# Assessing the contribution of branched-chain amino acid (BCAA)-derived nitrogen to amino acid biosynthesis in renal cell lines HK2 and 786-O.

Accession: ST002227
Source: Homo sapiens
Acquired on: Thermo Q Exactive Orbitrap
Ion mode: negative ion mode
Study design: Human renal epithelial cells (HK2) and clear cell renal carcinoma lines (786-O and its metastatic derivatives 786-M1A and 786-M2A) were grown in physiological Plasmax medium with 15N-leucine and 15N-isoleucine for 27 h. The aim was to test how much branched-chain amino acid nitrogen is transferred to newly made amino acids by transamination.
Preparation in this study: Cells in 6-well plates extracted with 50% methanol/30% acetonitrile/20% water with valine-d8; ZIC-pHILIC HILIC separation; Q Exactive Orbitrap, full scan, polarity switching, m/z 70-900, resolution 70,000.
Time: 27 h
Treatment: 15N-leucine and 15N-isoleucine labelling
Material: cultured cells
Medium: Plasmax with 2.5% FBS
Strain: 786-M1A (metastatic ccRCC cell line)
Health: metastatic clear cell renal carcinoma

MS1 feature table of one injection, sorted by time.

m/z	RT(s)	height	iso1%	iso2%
260.088	629	1.2e5	-	-
170.045	629	1.1e5	-	-
144.066	629	5.0e4	-	-
288.065	630	3.7e5	-	-
388.000	630	1.8e5	-	-
160.007	630	1.4e5	-	-
305.044	631	5.2e5	-	-
76.521	631	5.2e5	-	-
147.035	631	4.0e5	-	-
657.123	631	4.0e5	-	-
262.086	631	1.9e5	-	-
289.062	631	1.6e5	-	-
129.540	631	1.5e5	-	-
143.046	631	8.1e4	-	-
347.052	631	6.7e4	-	-
146.031	633	4.3e5	-	-
273.085	633	3.6e5	-	-
80.965	633	3.1e5	-	-
194.868	633	2.9e5	-	-
304.060	633	2.8e5	-	-
177.033	633	2.2e5	-	-
170.028	633	1.6e5	-	-
76.770	633	1.6e5	-	-
100.040	633	1.4e5	-	-
129.019	634	5.9e5	-	-
146.024	634	5.6e5	-	-
146.056	634	5.2e5	-	-
476.107	634	4.3e5	-	-
306.135	634	3.5e5	-	-
128.030	634	2.1e5	-	-
92.021	634	9.9e4	-	-
175.024	634	8.6e4	-	-
244.022	634	6.0e4	-	-
475.110	635	6.3e5	-	-
202.003	635	6.3e5	-	-
497.092	635	4.8e5	-	-
293.098	635	4.1e5	-	-
321.087	635	2.7e5	-	-
294.095	635	2.6e5	-	-
658.121	635	2.2e5	-	-
